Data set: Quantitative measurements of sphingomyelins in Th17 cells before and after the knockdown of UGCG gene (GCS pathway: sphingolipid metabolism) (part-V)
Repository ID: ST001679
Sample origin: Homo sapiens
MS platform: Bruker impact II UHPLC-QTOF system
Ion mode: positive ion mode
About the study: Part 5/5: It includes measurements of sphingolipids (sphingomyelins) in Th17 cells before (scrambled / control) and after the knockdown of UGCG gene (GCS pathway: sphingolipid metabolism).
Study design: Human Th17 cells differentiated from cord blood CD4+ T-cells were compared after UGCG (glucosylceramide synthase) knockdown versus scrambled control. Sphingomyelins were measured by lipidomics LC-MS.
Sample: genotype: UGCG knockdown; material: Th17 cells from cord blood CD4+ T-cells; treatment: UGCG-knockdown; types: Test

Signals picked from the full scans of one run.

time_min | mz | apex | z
0.04 | 512.413 | 6.3e3 | -
0.04 | 1098.847 | 6.2e3 | -
0.05 | 226.950 | 1.5e6 | 1
0.05 | 430.911 | 1.0e6 | 1
0.05 | 716.875 | 8.6e5 | 1
0.05 | 444.927 | 8.4e5 | 1
0.05 | 362.924 | 7.6e5 | 1
0.05 | 702.859 | 7.1e5 | 1
0.05 | 240.965 | 7.0e5 | 1
0.05 | 784.862 | 6.8e5 | 1
0.05 | 580.901 | 6.8e5 | 1
0.05 | 648.888 | 6.4e5 | 1
0.05 | 498.898 | 6.3e5 | 1
0.05 | 852.848 | 6.1e5 | 1
0.05 | 634.872 | 6.0e5 | 1
0.05 | 512.914 | 5.9e5 | 1
0.05 | 376.939 | 5.2e5 | 1
0.05 | 770.846 | 5.2e5 | 1
0.05 | 730.890 | 4.3e5 | 1
0.05 | 838.833 | 4.0e5 | 1
0.05 | 798.877 | 3.5e5 | 1
0.05 | 662.903 | 3.4e5 | 1
0.05 | 594.916 | 3.3e5 | 1
0.05 | 866.864 | 3.3e5 | 1
0.05 | 920.835 | 3.3e5 | 1
0.05 | 526.929 | 2.8e5 | 1
0.05 | 906.819 | 2.1e5 | 1
0.05 | 988.820 | 2.0e5 | 1
0.05 | 750.869 | 1.9e5 | 1
0.05 | 818.856 | 1.8e5 | 1
0.05 | 934.850 | 1.8e5 | 1
0.05 | 777.855 | 1.7e5 | 1
0.05 | 743.861 | 1.7e5 | -
0.05 | 709.868 | 1.6e5 | 1
0.05 | 811.848 | 1.6e5 | -
0.05 | 744.906 | 1.6e5 | 1
0.05 | 886.842 | 1.5e5 | 1
0.05 | 791.870 | 1.5e5 | 1
0.05 | 825.864 | 1.5e5 | -
0.05 | 845.841 | 1.4e5 | 1
0.05 | 757.877 | 1.4e5 | 1
0.05 | 682.882 | 1.3e5 | 1
0.05 | 859.857 | 1.3e5 | 1
0.05 | 812.893 | 1.3e5 | 1
0.05 | 879.834 | 1.2e5 | -
0.05 | 1002.835 | 1.2e5 | 1
0.05 | 893.850 | 1.2e5 | 1
0.05 | 880.879 | 1.2e5 | 1
0.05 | 675.874 | 1.2e5 | 1
0.05 | 1056.804 | 1.2e5 | 1
0.05 | 723.883 | 1.2e5 | 1
0.05 | 294.936 | 1.1e5 | 1
0.05 | 974.805 | 1.1e5 | 1
0.05 | 954.828 | 1.0e5 | 1
0.05 | 927.843 | 1.0e5 | 1
0.05 | 913.828 | 9.9e4 | 1
0.05 | 961.835 | 9.3e4 | 1
0.05 | 689.890 | 9.2e4 | 1
0.05 | 736.853 | 8.5e4 | 1
0.05 | 832.871 | 8.4e4 | 1
0.05 | 764.885 | 8.2e4 | 1
0.05 | 947.821 | 8.1e4 | -
0.05 | 995.828 | 7.7e4 | 1
0.05 | 308.952 | 7.5e4 | 1
0.05 | 1022.813 | 7.5e4 | 1
0.05 | 1070.820 | 7.3e4 | 1
0.05 | 900.858 | 7.2e4 | 1
0.05 | 804.840 | 7.2e4 | -
0.05 | 1029.820 | 6.8e4 | -
0.05 | 981.813 | 6.4e4 | -
0.05 | 641.881 | 6.4e4 | 1
0.05 | 668.866 | 6.1e4 | 1
0.05 | 948.865 | 6.0e4 | 1
0.05 | 1124.792 | 6.0e4 | 1
0.05 | 968.843 | 5.9e4 | 1
0.05 | 872.827 | 5.7e4 | -
0.05 | 785.364 | 5.7e4 | 1
0.05 | 1042.789 | 5.6e4 | -
0.05 | 819.357 | 5.6e4 | -
0.05 | 853.351 | 5.5e4 | 2
0.05 | 1015.805 | 5.2e4 | -
0.05 | 1063.813 | 5.1e4 | -
0.05 | 751.371 | 5.1e4 | 1
0.05 | 655.896 | 4.9e4 | 1
0.05 | 887.344 | 4.8e4 | -
0.05 | 744.363 | 4.6e4 | -
0.05 | 839.878 | 4.6e4 | 1
0.05 | 1090.797 | 4.6e4 | -
0.05 | 1097.804 | 4.6e4 | -
0.05 | 778.356 | 4.5e4 | 2
0.05 | 805.886 | 4.5e4 | 1
0.05 | 1049.798 | 4.4e4 | -
0.05 | 826.365 | 4.4e4 | 1
0.05 | 717.377 | 4.4e4 | -
0.05 | 873.873 | 4.4e4 | 1
0.05 | 1036.828 | 4.4e4 | -
0.05 | 812.350 | 4.2e4 | -
0.05 | 860.359 | 4.2e4 | -
0.05 | 846.343 | 4.2e4 | 2
0.05 | 921.337 | 4.1e4 | 2
0.05 | 894.352 | 4.1e4 | -
0.05 | 1138.807 | 4.0e4 | 1
0.05 | 792.372 | 4.0e4 | 2
0.05 | 710.369 | 4.0e4 | 2
0.05 | 907.864 | 3.9e4 | -
0.05 | 880.336 | 3.7e4 | -
0.05 | 928.345 | 3.6e4 | -
0.05 | 758.379 | 3.6e4 | 2
0.05 | 1016.849 | 3.5e4 | 1
0.05 | 940.813 | 3.5e4 | -
0.05 | 894.894 | 3.4e4 | 1
0.05 | 955.330 | 3.4e4 | -
0.05 | 941.858 | 3.4e4 | -
0.05 | 724.385 | 3.3e4 | 2
0.05 | 914.329 | 3.1e4 | 2
0.05 | 989.322 | 3.1e4 | 2
0.05 | 962.337 | 3.1e4 | -
0.05 | 683.384 | 3.1e4 | 2
0.05 | 1083.790 | 3.1e4 | -
0.05 | 1131.800 | 2.9e4 | -
0.05 | 1104.812 | 2.8e4 | -
0.05 | 676.376 | 2.8e4 | 2
0.05 | 1043.833 | 2.7e4 | 1
0.05 | 1192.777 | 2.7e4 | -
0.05 | 996.330 | 2.7e4 | -
0.05 | 948.322 | 2.6e4 | -
0.05 | 1110.773 | 2.6e4 | -
0.05 | 1023.314 | 2.6e4 | -
0.05 | 799.380 | 2.5e4 | -
0.05 | 901.359 | 2.5e4 | -
0.05 | 867.367 | 2.5e4 | -
0.05 | 833.373 | 2.5e4 | 2
0.05 | 1117.785 | 2.5e4 | -
0.05 | 1009.843 | 2.5e4 | -
0.05 | 765.387 | 2.4e4 | -
0.05 | 1030.322 | 2.3e4 | -
0.05 | 690.391 | 2.3e4 | 2
0.05 | 1008.798 | 2.3e4 | -
0.05 | 1057.307 | 2.3e4 | 2
0.05 | 1158.785 | 2.3e4 | -
0.05 | 982.315 | 2.2e4 | -
0.05 | 614.895 | 2.1e4 | -
0.05 | 1084.834 | 2.1e4 | 1
0.05 | 935.352 | 2.1e4 | 2
0.05 | 969.345 | 2.1e4 | -
0.05 | 731.393 | 2.0e4 | -
0.05 | 1064.315 | 2.0e4 | -
0.05 | 1016.307 | 2.0e4 | -
0.05 | 805.342 | 2.0e4 | -
0.05 | 1077.828 | 1.9e4 | -
0.05 | 839.335 | 1.9e4 | -
0.05 | 1003.338 | 1.9e4 | 2
0.05 | 703.362 | 1.9e4 | -
0.05 | 1206.793 | 1.9e4 | -
0.05 | 1111.817 | 1.8e4 | -
0.05 | 948.170 | 1.8e4 | -
0.05 | 873.329 | 1.7e4 | -
0.05 | 621.903 | 1.7e4 | -
0.05 | 1037.330 | 1.7e4 | -
0.05 | 607.887 | 1.7e4 | -
0.05 | 649.390 | 1.6e4 | -
0.05 | 1098.306 | 1.6e4 | -
0.05 | 1050.299 | 1.6e4 | -
0.05 | 962.879 | 1.6e4 | -
0.05 | 874.374 | 1.6e4 | -
0.05 | 301.139 | 1.5e4 | -
0.05 | 697.399 | 1.5e4 | -
0.05 | 925.508 | 1.5e4 | -
0.05 | 772.394 | 1.5e4 | -
0.05 | 1071.321 | 1.5e4 | 2
0.05 | 1020.826 | 1.4e4 | -
0.05 | 998.165 | 1.4e4 | -
0.05 | 975.504 | 1.4e4 | 3
0.05 | 840.381 | 1.4e4 | -
0.05 | 907.322 | 1.4e4 | -
0.05 | 908.368 | 1.4e4 | -
0.05 | 952.841 | 1.4e4 | -
0.05 | 982.858 | 1.3e4 | -
0.05 | 1076.782 | 1.3e4 | -
0.05 | 1105.314 | 1.3e4 | -
0.05 | 930.179 | 1.3e4 | -
0.05 | 642.382 | 1.3e4 | 2
0.05 | 1178.762 | 1.2e4 | -
0.05 | 271.186 | 1.2e4 | -
0.05 | 656.398 | 1.2e4 | 2
0.05 | 941.315 | 1.1e4 | -
0.05 | 880.184 | 1.1e4 | -
0.05 | 942.360 | 1.1e4 | -
0.05 | 907.518 | 1.1e4 | -
0.05 | 1030.862 | 1.1e4 | -
0.05 | 329.228 | 1.1e4 | -
0.05 | 1050.843 | 1.0e4 | -
0.05 | 976.353 | 9.9e3 | -
0.05 | 980.174 | 9.7e3 | -
0.05 | 1010.345 | 9.6e3 | -
0.05 | 884.855 | 9.5e3 | -
0.05 | 957.513 | 9.3e3 | -
0.05 | 975.308 | 9.2e3 | -
0.05 | 561.394 | 8.9e3 | -
0.05 | 1044.338 | 8.8e3 | -
0.05 | 1078.330 | 8.4e3 | -
0.05 | 517.367 | 8.3e3 | -
0.05 | 473.342 | 8.2e3 | -
0.05 | 313.319 | 7.7e3 | -
0.05 | 605.419 | 6.8e3 | -
0.05 | 915.375 | 6.8e3 | -
0.05 | 916.858 | 6.5e3 | -
0.05 | 875.845 | 6.4e3 | -
0.05 | 1118.829 | 6.2e3 | -
0.05 | 1007.507 | 6.1e3 | -
0.05 | 889.527 | 6.0e3 | -
0.05 | 962.183 | 6.0e3 | -
0.05 | 447.342 | 6.0e3 | -
0.06 | 566.885 | 6.8e5 | 1
0.06 | 696.898 | 5.6e4 | 1
0.06 | 771.349 | 2.1e4 | -
0.06 | 737.355 | 1.9e4 | 2
0.06 | 914.873 | 1.7e4 | -
0.06 | 806.388 | 1.4e4 | 2
0.06 | 669.368 | 1.3e4 | 2
0.06 | 887.888 | 7.8e3 | -
0.06 | 847.389 | 7.1e3 | -
0.06 | 813.395 | 6.8e3 | -
0.06 | 600.879 | 6.7e3 | -
0.06 | 955.873 | 6.7e3 | -
0.06 | 635.375 | 5.9e3 | -
0.07 | 458.942 | 3.9e5 | 1
0.07 | 390.955 | 2.0e5 | 1
0.07 | 676.919 | 1.2e5 | 1
0.07 | 608.932 | 1.2e5 | 1
0.07 | 758.922 | 4.2e4 | 1
0.07 | 771.892 | 4.1e4 | 1
0.07 | 737.899 | 3.7e4 | 1
0.07 | 826.908 | 3.3e4 | 1
0.07 | 690.935 | 3.0e4 | 1
0.07 | 703.905 | 2.7e4 | 1
0.07 | 846.887 | 1.9e4 | -
0.07 | 778.901 | 1.8e4 | -
0.07 | 669.912 | 1.7e4 | -
0.07 | 710.913 | 1.1e4 | -
0.07 | 738.401 | 1.1e4 | 2
0.07 | 628.910 | 1.1e4 | -
0.07 | 704.407 | 8.2e3 | 2
0.07 | 908.909 | 8.0e3 | -
0.07 | 989.861 | 7.9e3 | -
0.07 | 881.382 | 7.8e3 | -
0.07 | 663.405 | 7.7e3 | -
0.07 | 840.924 | 7.1e3 | -
0.07 | 819.902 | 7.0e3 | -
0.07 | 779.402 | 6.5e3 | -
0.07 | 635.917 | 6.1e3 | -
0.08 | 254.981 | 1.7e5 | 1
0.08 | 472.958 | 1.4e5 | 1
0.08 | 540.945 | 1.0e5 | 1
0.08 | 404.971 | 6.2e4 | 1
0.08 | 622.948 | 3.4e4 | 1
0.08 | 486.973 | 3.3e4 | 1
0.08 | 554.960 | 3.1e4 | 1
0.08 | 322.968 | 2.6e4 | -
0.08 | 418.986 | 1.2e4 | -
0.08 | 772.937 | 1.1e4 | -
0.08 | 704.950 | 7.5e3 | -
0.08 | 636.964 | 7.4e3 | -
0.09 | 268.996 | 2.4e4 | -
0.09 | 336.983 | 6.8e3 | -
0.66 | 245.126 | 9.2e3 | -
0.68 | 239.104 | 6.2e3 | 1
0.69 | 286.210 | 1.1e4 | 1
0.69 | 243.111 | 6.6e3 | 1
0.70 | 225.100 | 9.8e3 | 1
0.82 | 276.194 | 8.0e3 | 1
0.85 | 332.160 | 7.4e3 | 1
0.91 | 284.897 | 6.9e3 | 1
2.15 | 423.023 | 1.7e4 | 1
2.26 | 289.168 | 6.4e3 | 1
2.27 | 433.355 | 3.3e4 | 1
2.27 | 248.142 | 6.9e3 | 1
2.30 | 313.319 | 1.2e4 | 1
2.50 | 304.298 | 2.2e4 | 1
2.50 | 289.255 | 6.0e3 | -
2.51 | 313.319 | 6.1e3 | 1
2.52 | 310.233 | 2.7e4 | 1
2.53 | 597.478 | 6.8e3 | 1
2.54 | 288.251 | 2.9e4 | -
2.54 | 326.207 | 2.5e4 | -
2.58 | 587.364 | 6.1e3 | 2
2.59 | 565.351 | 6.1e3 | 2
2.64 | 256.298 | 8.1e4 | 1
2.65 | 384.104 | 8.2e3 | -
2.67 | 301.139 | 2.5e4 | 1
2.67 | 317.113 | 1.8e4 | 1
2.67 | 382.105 | 1.8e4 | 1
2.67 | 371.238 | 1.1e4 | -
2.68 | 279.157 | 2.0e4 | 1
2.70 | 387.212 | 9.4e3 | 1
2.71 | 242.283 | 1.7e4 | 1
2.71 | 288.251 | 1.5e4 | 1
2.71 | 310.233 | 1.2e4 | 1
2.72 | 326.207 | 1.3e4 | 1
2.72 | 576.408 | 5.8e3 | 1
2.74 | 532.382 | 6.1e3 | 1
2.78 | 256.298 | 3.0e4 | 1
2.81 | 258.277 | 5.8e3 | 1
2.81 | 468.307 | 6.0e3 | 1
2.87 | 854.579 | 6.2e3 | 1
2.87 | 810.553 | 1.0e4 | 1
2.89 | 766.528 | 1.5e4 | 1
2.90 | 332.329 | 1.0e5 | 1
2.91 | 722.501 | 1.9e4 | 1
2.92 | 678.475 | 2.2e4 | 1
2.93 | 634.449 | 2.4e4 | 1
2.95 | 590.423 | 1.9e4 | 1
2.97 | 546.397 | 1.8e4 | 1
2.98 | 287.220 | 7.2e3 | 1
2.98 | 504.321 | 2.1e4 | 1
2.98 | 502.371 | 1.3e4 | 1
3.01 | 458.345 | 6.8e3 | 1
3.02 | 326.376 | 2.6e5 | 1
3.05 | 284.329 | 1.0e4 | 1
3.05 | 311.292 | 6.8e3 | 1
3.07 | 386.211 | 6.2e3 | -
3.08 | 371.361 | 1.6e4 | 1
3.08 | 569.497 | 1.5e4 | 1
3.09 | 688.517 | 8.1e3 | 1
3.09 | 357.346 | 9.3e3 | 1
3.10 | 644.491 | 1.1e4 | 1
3.12 | 600.465 | 1.5e4 | 1
3.12 | 368.218 | 1.2e4 | 1
3.13 | 556.439 | 2.1e4 | 1
3.14 | 382.236 | 6.0e3 | 1
3.15 | 512.413 | 2.6e4 | 1
3.17 | 402.355 | 1.1e4 | 1
3.18 | 468.387 | 2.8e4 | 1
3.18 | 424.252 | 5.9e3 | 1
3.19 | 702.533 | 7.8e3 | 1
3.20 | 496.337 | 6.4e4 | 1
3.20 | 424.361 | 2.4e4 | 1
3.20 | 658.507 | 1.2e4 | 1
3.22 | 614.481 | 1.8e4 | 1
3.22 | 363.308 | 1.4e4 | 1
3.22 | 380.335 | 1.3e4 | 1
3.23 | 360.360 | 4.7e4 | 1
3.24 | 522.353 | 1.5e4 | 1
3.25 | 570.455 | 2.4e4 | 1
3.25 | 319.282 | 1.6e4 | 1
3.25 | 336.309 | 6.1e3 | 1
3.27 | 526.429 | 2.8e4 | 1
3.27 | 275.256 | 1.3e4 | 1
3.27 | 695.388 | 1.1e4 | 1
3.30 | 482.403 | 2.8e4 | 1
3.31 | 666.431 | 1.0e4 | 1
3.32 | 438.377 | 2.5e4 | 1
3.35 | 394.351 | 1.2e4 | 1
3.35 | 377.324 | 9.1e3 | 1
3.37 | 482.358 | 1.2e4 | 1
3.39 | 438.296 | 7.8e3 | 1
3.42 | 755.496 | 9.2e3 | 1
3.43 | 346.275 | 1.1e6 | 1
3.43 | 328.265 | 1.1e6 | 1
3.43 | 368.257 | 6.8e5 | 1
3.43 | 384.231 | 2.7e5 | 1
3.43 | 286.218 | 2.3e5 | 1
3.43 | 304.228 | 1.8e5 | 1
3.43 | 713.526 | 1.3e5 | 1
3.43 | 230.210 | 1.7e4 | 1
3.43 | 739.523 | 1.5e4 | 1
3.43 | 412.265 | 1.1e4 | 1
3.44 | 408.197 | 6.3e4 | 1
3.44 | 650.436 | 2.5e4 | 1
3.46 | 716.539 | 7.9e3 | 1
3.48 | 371.099 | 1.2e4 | 1
3.48 | 672.523 | 8.9e3 | 1
3.51 | 628.497 | 1.1e4 | 1
3.53 | 584.471 | 1.3e4 | 1
3.54 | 430.387 | 9.0e3 | 1
3.57 | 540.445 | 1.6e4 | 1
3.59 | 524.369 | 2.4e4 | 1
3.60 | 496.419 | 1.7e4 | 1
3.62 | 256.262 | 2.1e4 | 1
3.63 | 371.099 | 8.2e3 | 1
3.63 | 272.257 | 7.0e3 | 1
3.63 | 452.392 | 1.6e4 | 1
3.65 | 678.468 | 8.9e3 | 1
3.65 | 325.319 | 5.8e3 | 1
3.66 | 482.322 | 1.5e4 | 1
3.67 | 408.366 | 9.1e3 | 1
3.68 | 391.340 | 6.5e3 | 1
3.69 | 694.462 | 1.0e4 | 1
3.69 | 369.238 | 1.2e4 | 1
3.69 | 353.264 | 8.9e3 | 1
3.71 | 347.313 | 9.4e3 | 1
3.75 | 303.287 | 9.9e3 | 1
3.85 | 678.468 | 1.8e4 | 1
3.86 | 628.192 | 1.3e4 | 1
3.95 | 317.303 | 1.1e4 | 1
4.00 | 284.293 | 8.1e3 | 1
4.00 | 725.519 | 6.3e3 | 2
4.02 | 703.506 | 7.0e3 | 2
4.04 | 355.259 | 9.1e3 | 1
4.04 | 408.197 | 7.6e3 | 1
